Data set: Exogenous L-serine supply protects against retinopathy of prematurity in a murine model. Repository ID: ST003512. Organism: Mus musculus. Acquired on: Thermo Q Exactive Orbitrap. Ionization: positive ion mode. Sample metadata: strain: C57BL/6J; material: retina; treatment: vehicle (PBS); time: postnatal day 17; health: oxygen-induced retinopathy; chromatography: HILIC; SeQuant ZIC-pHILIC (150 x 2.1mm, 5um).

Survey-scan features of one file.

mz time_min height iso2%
87.0444 0.15 1.7e5 -
324.8444 0.15 3.5e4 -
88.1125 0.15 2.6e4 -
322.8462 0.15 2.5e4 -
237.9102 0.18 1.2e5 -
105.9534 0.18 4.8e4 -
186.1846 0.18 3.8e4 -
167.1061 0.18 3.6e4 -
192.8870 0.18 3.2e4 -
536.1637 0.18 3.1e4 24
194.8853 0.18 2.9e4 -
139.0175 0.18 2.5e4 -
303.2155 0.24 3.3e4 -
74.1085 0.24 3.1e4 -
228.2314 0.26 5.3e4 -
144.9507 0.26 2.9e4 -
190.0501 0.28 2.8e4 -
145.0136 0.30 3.4e4 -
103.9553 0.37 1.2e5 -
115.0947 0.37 4.7e4 -
105.9535 0.39 5.5e4 -
103.9553 0.52 1.2e5 -
144.9498 0.55 3.2e4 -
105.9535 0.64 5.0e4 -
250.9869 0.70 5.9e4 -
103.9554 0.72 1.2e5 -
136.0213 0.72 4.3e4 -
268.1030 0.72 2.7e4 -
281.0473 0.74 6.8e4 -
128.1068 0.74 4.0e4 -
145.0133 0.74 3.4e4 -
144.9505 0.85 3.7e4 -
102.0664 0.96 4.6e4 -
117.0658 0.96 4.0e4 -
103.0504 0.96 2.8e4 -
89.0349 0.96 2.4e4 -
103.9554 1.01 1.4e5 -
145.0131 1.03 3.7e4 -
263.0368 1.05 3.7e4 -
194.1532 1.05 3.0e4 -
105.9535 1.09 5.5e4 -
145.0139 1.11 3.8e4 -
103.9554 1.14 1.5e5 -
349.0734 1.20 7.0e4 -
140.0815 1.31 1.6e5 -
155.0922 1.31 4.4e4 -
103.0868 1.31 3.1e4 -
165.0766 1.31 3.0e4 -
87.0557 1.33 1.0e5 -
117.0659 1.33 7.7e4 -
128.0817 1.33 7.2e4 -
89.0713 1.33 5.4e4 -
116.0819 1.33 3.7e4 -
131.0813 1.33 3.1e4 -
103.9554 1.38 1.4e5 -
137.0819 1.40 1.2e5 -
141.0768 1.40 5.5e4 -
153.0766 1.40 4.8e4 -
151.0975 1.40 4.5e4 -
142.0609 1.40 4.3e4 -
144.0765 1.40 3.3e4 -
127.0613 1.40 2.6e4 -
112.0870 1.42 1.5e5 -
75.0558 1.42 1.1e5 -
102.0664 1.42 7.6e4 -
156.0763 1.42 5.9e4 -
103.0504 1.42 5.0e4 -
91.0506 1.42 4.7e4 -
167.0922 1.42 4.7e4 -
89.0350 1.42 3.9e4 -
170.0919 1.42 3.9e4 -
129.0657 1.42 3.4e4 -
179.0921 1.42 3.4e4 -
115.0503 1.42 2.9e4 -
139.0975 1.42 2.6e4 -
142.0972 1.42 2.5e4 -
144.9508 1.44 2.8e4 -
123.0916 1.49 5.0e4 -
145.0129 1.58 3.5e4 -
75.0558 1.63 1.2e5 -
87.0557 1.63 8.5e4 -
126.0660 1.63 8.0e4 -
102.0664 1.63 6.8e4 -
117.0658 1.63 6.1e4 -
141.0767 1.63 4.7e4 -
103.0504 1.63 4.3e4 -
142.0608 1.63 4.3e4 -
91.0506 1.63 3.6e4 -
89.0349 1.63 3.3e4 -
116.0818 1.63 3.0e4 -
124.0504 1.63 2.7e4 -
100.0396 1.63 2.6e4 -
144.9498 1.67 3.7e4 -
155.0922 1.76 2.8e5 -
141.0767 1.76 2.6e5 -
88.0509 1.76 2.6e5 -
112.0506 1.76 2.5e5 -
85.0401 1.76 2.5e5 -
85.0764 1.76 2.5e5 -
122.0712 1.76 2.4e5 -
